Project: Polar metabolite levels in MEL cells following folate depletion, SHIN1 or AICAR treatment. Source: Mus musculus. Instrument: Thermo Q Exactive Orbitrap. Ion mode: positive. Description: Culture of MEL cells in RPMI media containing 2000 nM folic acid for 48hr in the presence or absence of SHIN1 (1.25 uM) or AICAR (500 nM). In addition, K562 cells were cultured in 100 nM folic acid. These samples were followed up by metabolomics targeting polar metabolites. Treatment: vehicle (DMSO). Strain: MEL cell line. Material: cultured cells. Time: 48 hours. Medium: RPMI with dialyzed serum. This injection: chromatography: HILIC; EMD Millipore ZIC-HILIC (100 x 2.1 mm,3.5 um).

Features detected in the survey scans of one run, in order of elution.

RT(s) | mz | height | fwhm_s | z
123 | 324.228 | 1.3e6 | 6 | 1
123 | 196.061 | 1.2e6 | 12 | -
123 | 259.022 | 9.1e5 | 7 | -
123 | 214.082 | 8.7e5 | 6 | -
123 | 480.309 | 8.2e5 | 14 | -
123 | 604.355 | 7.1e5 | 7 | -
123 | 794.630 | 6.8e5 | 9 | -
123 | 454.293 | 6.7e5 | 13 | -
123 | 256.045 | 6.7e5 | 7 | -
123 | 480.345 | 6.4e5 | 13 | 1
123 | 255.170 | 6.2e5 | 17 | -
123 | 608.387 | 6.1e5 | 12 | -
123 | 253.155 | 6.0e5 | 12 | -
123 | 648.380 | 5.9e5 | 10 | -
123 | 575.356 | 5.5e5 | 12 | -
123 | 83.067 | 5.3e5 | 12 | -
123 | 313.212 | 5.1e5 | 7 | -
123 | 112.039 | 4.7e5 | 7 | -
123 | 191.055 | 4.3e5 | 7 | -
123 | 261.072 | 4.1e5 | 5 | -
123 | 508.341 | 4.0e5 | 13 | -
123 | 272.222 | 3.8e5 | 4 | -
123 | 327.228 | 3.6e5 | 10 | -
123 | 284.205 | 3.4e5 | 7 | -
123 | 264.071 | 4.7e5 | 7 | -
123 | 324.092 | 3.0e5 | 6 | -
124 | 128.034 | 2.2e6 | 9 | -
124 | 163.133 | 1.8e6 | 9 | -
124 | 251.185 | 1.6e6 | 8 | -
124 | 733.591 | 1.2e6 | 25 | -
124 | 520.335 | 1.2e6 | 10 | 1
124 | 812.672 | 1.0e6 | 30 | -
124 | 230.212 | 9.8e5 | 9 | -
124 | 268.093 | 9.5e5 | 10 | -
124 | 564.359 | 8.4e5 | 10 | -
124 | 231.061 | 8.0e5 | 7 | -
124 | 560.328 | 7.4e5 | 9 | -
124 | 282.279 | 6.6e5 | 15 | -
124 | 731.606 | 6.5e5 | 22 | -
124 | 320.098 | 6.0e5 | 15 | -
124 | 337.154 | 6.0e5 | 9 | -
124 | 365.301 | 3.6e5 | 4 | -
124 | 253.082 | 3.4e5 | 4 | -
124 | 253.228 | 3.4e5 | 4 | -
124 | 464.284 | 2.9e5 | 4 | -
125 | 494.325 | 2.8e6 | 14 | 1
125 | 292.103 | 2.4e6 | 8 | 1
125 | 286.103 | 2.0e6 | 7 | 1
125 | 335.107 | 1.8e6 | 9 | 1
125 | 468.309 | 1.7e6 | 12 | 1
125 | 476.307 | 1.4e6 | 8 | 1
125 | 267.061 | 1.4e6 | 7 | -
125 | 284.088 | 1.3e6 | 10 | -
125 | 487.304 | 9.3e5 | 14 | 1
125 | 531.330 | 8.4e5 | 12 | -
125 | 498.346 | 8.3e5 | 14 | -
125 | 319.144 | 7.3e5 | 10 | 1
125 | 318.082 | 6.8e5 | 8 | -
125 | 171.149 | 6.6e5 | 14 | -
125 | 157.061 | 6.6e5 | 16 | -
125 | 160.043 | 6.3e5 | 6 | -
125 | 269.077 | 5.7e5 | 10 | -
125 | 308.098 | 5.7e5 | 9 | -
125 | 649.632 | 5.6e5 | 16 | -
125 | 510.356 | 5.4e5 | 13 | -
125 | 516.302 | 5.4e5 | 12 | 1
125 | 251.076 | 5.0e5 | 3 | -
125 | 216.196 | 5.0e5 | 6 | -
125 | 228.087 | 4.7e5 | 6 | -
125 | 355.225 | 4.4e5 | 10 | -
125 | 276.108 | 4.2e5 | 22 | -
125 | 357.181 | 4.1e5 | 9 | -
125 | 402.103 | 3.9e5 | 13 | -
125 | 166.109 | 3.9e5 | 7 | -
125 | 270.170 | 3.6e5 | 7 | -
125 | 301.285 | 3.5e5 | 12 | -
125 | 722.596 | 3.4e5 | 6 | -
125 | 453.137 | 3.3e5 | 7 | -
125 | 518.322 | 3.2e5 | 19 | -
125 | 258.170 | 3.1e5 | 10 | -
125 | 346.077 | 3.0e5 | 7 | -
125 | 297.072 | 2.9e5 | 6 | -
125 | 388.088 | 2.9e5 | 7 | -
126 | 270.190 | 3.2e5 | 7 | -
127 | 144.029 | 1.7e6 | 6 | -
127 | 223.181 | 1.4e6 | 12 | -
127 | 116.034 | 1.3e6 | 6 | -
127 | 209.056 | 1.1e6 | 12 | -
127 | 182.045 | 6.7e5 | 7 | -
127 | 237.170 | 5.0e5 | 7 | -
127 | 203.055 | 4.8e5 | 9 | -
127 | 436.109 | 3.9e5 | 7 | 1
127 | 443.277 | 7.4e5 | 12 | 1
127 | 452.121 | 7.2e5 | 14 | -
127 | 254.065 | 4.1e5 | 8 | -
127 | 310.113 | 3.3e5 | 17 | -
128 | 269.186 | 2.1e6 | 10 | -
128 | 290.087 | 1.8e6 | 11 | -
128 | 432.281 | 1.5e6 | 9 | 1
128 | 195.040 | 1.4e6 | 9 | -
128 | 212.067 | 1.4e6 | 12 | -
128 | 181.170 | 1.2e6 | 13 | -
128 | 180.102 | 1.0e6 | 16 | -
128 | 146.118 | 9.6e5 | 7 | -
128 | 336.129 | 9.0e5 | 7 | -
128 | 241.118 | 8.8e5 | 12 | -
128 | 183.113 | 8.5e5 | 9 | -
128 | 242.175 | 7.9e5 | 9 | -
128 | 239.212 | 7.3e5 | 12 | -
128 | 221.165 | 6.2e5 | 7 | -
128 | 154.050 | 6.1e5 | 6 | -
128 | 258.134 | 5.9e5 | 6 | -
128 | 268.103 | 5.9e5 | 9 | -
128 | 472.276 | 5.8e5 | 9 | -
128 | 338.160 | 5.1e5 | 6 | -
128 | 143.045 | 5.1e5 | 7 | -
128 | 316.285 | 3.1e5 | 7 | -
129 | 321.133 | 1.3e6 | 7 | 1
129 | 343.296 | 4.5e5 | 12 | 1
130 | 125.082 | 1.2e6 | 14 | -
130 | 198.040 | 1.2e6 | 19 | -
130 | 138.103 | 1.1e6 | 10 | -
130 | 334.114 | 3.9e5 | 19 | -
131 | 83.060 | 2.8e6 | 9 | -
131 | 153.114 | 2.5e6 | 9 | -
131 | 153.066 | 2.4e6 | 10 | -
131 | 151.098 | 2.3e6 | 10 | -
131 | 119.082 | 2.1e6 | 7 | -
131 | 110.071 | 2.0e6 | 10 | -
131 | 388.254 | 1.7e6 | 7 | 1
131 | 213.124 | 1.7e6 | 10 | -
131 | 163.098 | 1.6e6 | 10 | -
131 | 149.082 | 1.4e6 | 9 | -
131 | 229.034 | 1.3e6 | 7 | -
131 | 259.043 | 1.2e6 | 6 | -
131 | 142.098 | 1.2e6 | 9 | -
131 | 225.196 | 1.1e6 | 12 | -
131 | 165.114 | 1.1e6 | 10 | -
131 | 253.191 | 8.9e5 | 15 | -
131 | 298.274 | 5.8e5 | 13 | -
131 | 240.050 | 5.6e5 | 6 | -
131 | 266.173 | 4.9e5 | 6 | -
131 | 408.114 | 4.1e5 | 9 | -
131 | 428.249 | 4.0e5 | 6 | -
131 | 362.109 | 3.7e5 | 12 | -
131 | 450.322 | 3.5e5 | 7 | -
131 | 302.305 | 3.3e5 | 16 | -
131 | 340.124 | 3.1e5 | 13 | -
131 | 277.093 | 2.9e5 | 6 | -
131 | 390.103 | 2.9e5 | 9 | -
131 | 491.104 | 1.7e6 | 7 | 1
131 | 300.290 | 1.6e6 | 14 | 1
131 | 508.130 | 1.6e6 | 8 | 1
131 | 294.082 | 1.0e6 | 7 | -
131 | 266.223 | 8.2e5 | 8 | -
131 | 314.098 | 6.2e5 | 14 | -
131 | 517.100 | 4.7e5 | 7 | -
131 | 302.087 | 4.0e5 | 33 | -
131 | 512.336 | 3.8e5 | 12 | 1
131 | 432.311 | 3.4e5 | 9 | 1
133 | 162.076 | 2.7e6 | 12 | -
133 | 226.082 | 2.4e6 | 9 | -
133 | 271.093 | 1.8e6 | 9 | 1
133 | 239.175 | 1.8e6 | 9 | -
133 | 193.144 | 1.4e6 | 9 | -
133 | 175.072 | 1.2e6 | 7 | -
133 | 115.087 | 9.0e5 | 7 | -
133 | 317.098 | 8.1e5 | 18 | -
133 | 272.258 | 6.5e5 | 7 | -
133 | 206.103 | 6.4e5 | 12 | -
133 | 365.083 | 5.6e5 | 4 | -
133 | 534.127 | 5.1e5 | 6 | 1
133 | 285.072 | 5.0e5 | 18 | -
133 | 313.103 | 4.6e5 | 10 | -
133 | 285.181 | 4.5e5 | 4 | -
133 | 271.202 | 4.4e5 | 6 | -
133 | 327.201 | 4.3e5 | 4 | -
133 | 346.125 | 3.8e5 | 10 | -
133 | 281.077 | 3.7e5 | 7 | -
133 | 278.124 | 3.6e5 | 4 | -
133 | 326.108 | 3.5e5 | 4 | -
133 | 312.072 | 3.3e5 | 9 | -
133 | 287.124 | 3.2e5 | 7 | -
133 | 361.124 | 3.2e5 | 16 | -
134 | 160.061 | 2.7e6 | 9 | -
134 | 281.098 | 2.5e6 | 5 | -
134 | 140.082 | 2.4e6 | 10 | -
134 | 137.082 | 2.2e6 | 14 | -
134 | 232.045 | 2.2e6 | 6 | -
134 | 114.055 | 2.1e6 | 7 | -
134 | 281.134 | 1.9e6 | 5 | -
134 | 156.066 | 1.7e6 | 7 | -
134 | 283.175 | 1.7e6 | 5 | -
134 | 169.097 | 1.6e6 | 9 | -
134 | 305.098 | 1.6e6 | 10 | -
134 | 256.082 | 1.6e6 | 6 | -
134 | 319.114 | 1.5e6 | 10 | -
134 | 121.040 | 1.5e6 | 7 | -
134 | 266.124 | 1.4e6 | 7 | -
134 | 287.087 | 1.4e6 | 11 | -
134 | 272.124 | 1.3e6 | 4 | -
134 | 237.160 | 1.3e6 | 7 | -
134 | 102.055 | 1.2e6 | 22 | -
134 | 144.066 | 1.1e6 | 10 | -
134 | 132.066 | 1.1e6 | 9 | -
134 | 161.045 | 1.1e6 | 24 | -
134 | 241.191 | 1.1e6 | 6 | -
134 | 430.098 | 1.0e6 | 7 | 1
134 | 136.087 | 1.0e6 | 10 | -
134 | 303.082 | 9.4e5 | 7 | -
134 | 226.071 | 8.1e5 | 6 | -
134 | 264.071 | 7.7e5 | 6 | -
134 | 274.033 | 7.5e5 | 9 | -
134 | 139.098 | 7.1e5 | 10 | -
134 | 285.108 | 7.1e5 | 16 | -
134 | 125.071 | 7.1e5 | 10 | -
134 | 383.130 | 6.7e5 | 4 | -
134 | 304.067 | 6.5e5 | 6 | -
134 | 263.124 | 5.9e5 | 4 | -
134 | 181.109 | 5.4e5 | 6 | -
134 | 253.082 | 5.1e5 | 6 | -
134 | 285.061 | 4.9e5 | 7 | -
134 | 252.207 | 4.8e5 | 9 | -
134 | 286.054 | 4.7e5 | 6 | -
134 | 493.128 | 4.7e5 | 6 | -
134 | 267.098 | 4.6e5 | 4 | -
134 | 286.092 | 4.2e5 | 10 | -
134 | 534.313 | 4.2e5 | 6 | -
134 | 177.114 | 4.1e5 | 6 | -
134 | 291.071 | 4.1e5 | 6 | -
134 | 269.150 | 4.0e5 | 7 | -
134 | 342.130 | 4.0e5 | 11 | -
134 | 280.093 | 3.9e5 | 9 | -
134 | 100.039 | 3.9e5 | 6 | -
134 | 372.092 | 3.7e5 | 6 | -
134 | 327.081 | 3.6e5 | 13 | -
134 | 416.083 | 3.5e5 | 9 | -
136 | 73.076 | 2.1e6 | 10 | -
136 | 192.160 | 2.0e6 | 9 | -
136 | 242.077 | 1.8e6 | 11 | -
136 | 256.093 | 1.3e6 | 17 | -
136 | 216.087 | 1.2e6 | 26 | -
136 | 347.109 | 7.7e5 | 27 | -
136 | 255.098 | 7.6e5 | 13 | -
136 | 232.101 | 6.9e5 | 10 | -
136 | 300.071 | 5.9e5 | 22 | -
136 | 304.103 | 5.6e5 | 11 | -
136 | 306.119 | 5.0e5 | 7 | -
136 | 440.121 | 5.0e5 | 10 | -
136 | 329.098 | 4.5e5 | 13 | -
136 | 365.119 | 4.5e5 | 18 | -
136 | 490.287 | 4.5e5 | 6 | -
136 | 423.130 | 4.3e5 | 4 | -
136 | 314.135 | 3.8e5 | 6 | -
136 | 271.130 | 3.5e5 | 4 | -
136 | 296.134 | 3.4e5 | 7 | -
136 | 352.124 | 3.4e5 | 6 | -
136 | 424.126 | 1.0e6 | 6 | 1
136 | 378.103 | 5.6e5 | 11 | -
136 | 446.260 | 5.2e5 | 6 | -
136 | 326.135 | 2.9e5 | 9 | -
137 | 256.176 | 2.0e6 | 6 | -
137 | 88.039 | 8.4e5 | 22 | -
137 | 269.113 | 3.1e5 | 4 | -
137 | 528.181 | 3.9e5 | 6 | -
137 | 429.081 | 3.1e5 | 6 | -
138 | 187.071 | 2.6e6 | 19 | -
138 | 318.130 | 2.5e6 | 7 | 1
138 | 234.097 | 2.0e6 | 26 | -
138 | 273.108 | 2.0e6 | 16 | 1
138 | 137.035 | 1.7e6 | 12 | -
138 | 205.059 | 1.5e6 | 12 | -
138 | 212.056 | 1.5e6 | 19 | -
138 | 325.122 | 1.5e6 | 5 | 1
138 | 217.098 | 1.4e6 | 7 | -
138 | 165.066 | 1.4e6 | 9 | -
138 | 276.071 | 1.3e6 | 16 | -
138 | 315.119 | 1.3e6 | 7 | -
138 | 148.097 | 1.2e6 | 7 | -
138 | 197.045 | 1.2e6 | 9 | -
138 | 215.055 | 1.1e6 | 13 | -
138 | 301.103 | 1.1e6 | 29 | -
138 | 204.087 | 1.1e6 | 22 | -
138 | 267.170 | 1.0e6 | 10 | -
138 | 227.103 | 9.3e5 | 19 | -
138 | 254.077 | 9.2e5 | 10 | -
138 | 241.082 | 8.9e5 | 33 | -
138 | 271.151 | 7.2e5 | 6 | -
138 | 283.093 | 6.7e5 | 10 | -
138 | 316.114 | 6.6e5 | 22 | -
138 | 402.234 | 6.2e5 | 5 | -
138 | 341.098 | 6.0e5 | 10 | -
138 | 299.087 | 5.8e5 | 32 | -
138 | 91.717 | 5.6e5 | 6 | -
138 | 330.082 | 5.5e5 | 29 | -
138 | 330.130 | 5.4e5 | 14 | -
138 | 388.099 | 5.0e5 | 9 | -
138 | 326.244 | 4.6e5 | 7 | -
138 | 249.087 | 4.5e5 | 6 | -
138 | 328.114 | 4.5e5 | 11 | -
138 | 271.104 | 4.3e5 | 4 | -
138 | 417.114 | 4.1e5 | 7 | -
138 | 333.129 | 4.0e5 | 7 | -
138 | 350.109 | 3.9e5 | 7 | -
138 | 265.111 | 3.9e5 | 6 | -
138 | 379.099 | 3.5e5 | 4 | -
138 | 345.092 | 3.4e5 | 6 | -
138 | 377.119 | 3.3e5 | 7 | -
138 | 262.129 | 3.3e5 | 6 | -
138 | 478.118 | 3.3e5 | 6 | -
138 | 312.119 | 3.3e5 | 9 | -
138 | 340.113 | 3.3e5 | 9 | -
138 | 311.087 | 2.9e5 | 6 | -
138 | 480.136 | 2.9e5 | 4 | -
139 | 358.207 | 3.3e5 | 10 | -
140 | 186.053 | 2.4e6 | 10 | -
140 | 225.051 | 2.2e6 | 14 | -
140 | 259.022 | 1.5e6 | 9 | -
140 | 188.064 | 1.4e6 | 10 | -
140 | 115.039 | 1.4e6 | 13 | -
140 | 246.061 | 1.0e6 | 16 | -
140 | 244.051 | 9.4e5 | 10 | -
140 | 239.066 | 8.8e5 | 12 | -
140 | 126.042 | 8.8e5 | 9 | -
140 | 123.055 | 8.7e5 | 16 | -
140 | 196.097 | 7.9e5 | 12 | -
140 | 84.285 | 7.5e5 | 12 | -
140 | 728.559 | 6.7e5 | 12 | -
140 | 463.106 | 6.4e5 | 9 | -
140 | 787.666 | 6.3e5 | 13 | -
140 | 128.107 | 6.0e5 | 17 | -
140 | 745.558 | 5.8e5 | 7 | -
140 | 369.104 | 5.6e5 | 9 | -
140 | 87.511 | 5.5e5 | 14 | -
140 | 298.103 | 5.4e5 | 26 | -
140 | 724.528 | 4.5e5 | 7 | -
140 | 357.092 | 4.2e5 | 12 | -
140 | 293.098 | 4.0e5 | 13 | -
140 | 836.614 | 4.0e5 | 7 | -
140 | 679.510 | 4.0e5 | 7 | -
140 | 764.522 | 3.9e5 | 7 | -
140 | 293.134 | 3.2e5 | 13 | -
140 | 415.146 | 3.0e5 | 7 | -
140 | 349.124 | 2.9e5 | 9 | -
141 | 775.639 | 2.2e6 | 55 | -
141 | 811.668 | 2.0e6 | 50 | -
141 | 648.629 | 1.7e6 | 17 | -
141 | 834.601 | 1.0e6 | 7 | -
141 | 84.620 | 1.0e6 | 12 | -
141 | 134.081 | 1.0e6 | 10 | -
141 | 785.652 | 9.6e5 | 38 | -
141 | 730.574 | 9.5e5 | 13 | -
141 | 799.670 | 9.3e5 | 17 | -
141 | 207.038 | 8.2e5 | 7 | -
141 | 775.603 | 8.1e5 | 14 | -
141 | 731.606 | 6.5e5 | 7 | -
141 | 217.105 | 6.4e5 | 9 | -
141 | 726.543 | 6.2e5 | 13 | -
141 | 769.556 | 6.1e5 | 6 | 1
141 | 741.526 | 5.8e5 | 7 | -
141 | 251.096 | 5.6e5 | 12 | -
141 | 767.541 | 5.5e5 | 7 | -
141 | 748.578 | 5.5e5 | 12 | -
141 | 288.004 | 5.2e5 | 4 | -
141 | 742.537 | 4.7e5 | 10 | -
141 | 83.067 | 4.3e5 | 6 | -
141 | 241.119 | 3.8e5 | 6 | -
141 | 87.510 | 3.4e5 | 7 | -
141 | 750.543 | 3.4e5 | 6 | -
143 | 277.103 | 2.2e6 | 14 | 1
143 | 286.103 | 2.2e6 | 13 | 1
143 | 117.055 | 1.9e6 | 20 | -
143 | 331.114 | 1.1e6 | 17 | -
143 | 466.137 | 9.2e5 | 6 | -
143 | 167.118 | 8.4e5 | 13 | -
143 | 245.063 | 8.3e5 | 12 | -
143 | 333.093 | 7.6e5 | 13 | 1
143 | 190.108 | 6.7e5 | 53 | -
143 | 182.056 | 6.3e5 | 9 | -
143 | 212.128 | 6.1e5 | 12 | -
143 | 749.618 | 6.0e5 | 19 | -
143 | 211.144 | 4.4e5 | 9 | -
143 | 305.050 | 4.4e5 | 13 | -
143 | 348.104 | 4.0e5 | 4 | -
143 | 708.545 | 4.0e5 | 6 | -
143 | 342.066 | 4.0e5 | 12 | -
143 | 208.072 | 3.7e5 | 12 | -
143 | 281.029 | 3.7e5 | 14 | -
143 | 331.077 | 3.5e5 | 9 | -
143 | 284.076 | 2.9e5 | 12 | -
144 | 214.071 | 2.3e6 | 29 | -
144 | 184.061 | 1.2e6 | 72 | -
144 | 185.066 | 1.2e6 | 10 | -
144 | 338.342 | 1.0e6 | 21 | 1
144 | 212.150 | 9.2e5 | 9 | -
144 | 233.077 | 5.9e5 | 14 | -
144 | 171.029 | 5.7e5 | 10 | -
144 | 303.119 | 4.8e5 | 32 | -
146 | 360.363 | 1.0e6 | 36 | -
146 | 222.088 | 8.0e5 | 16 | -
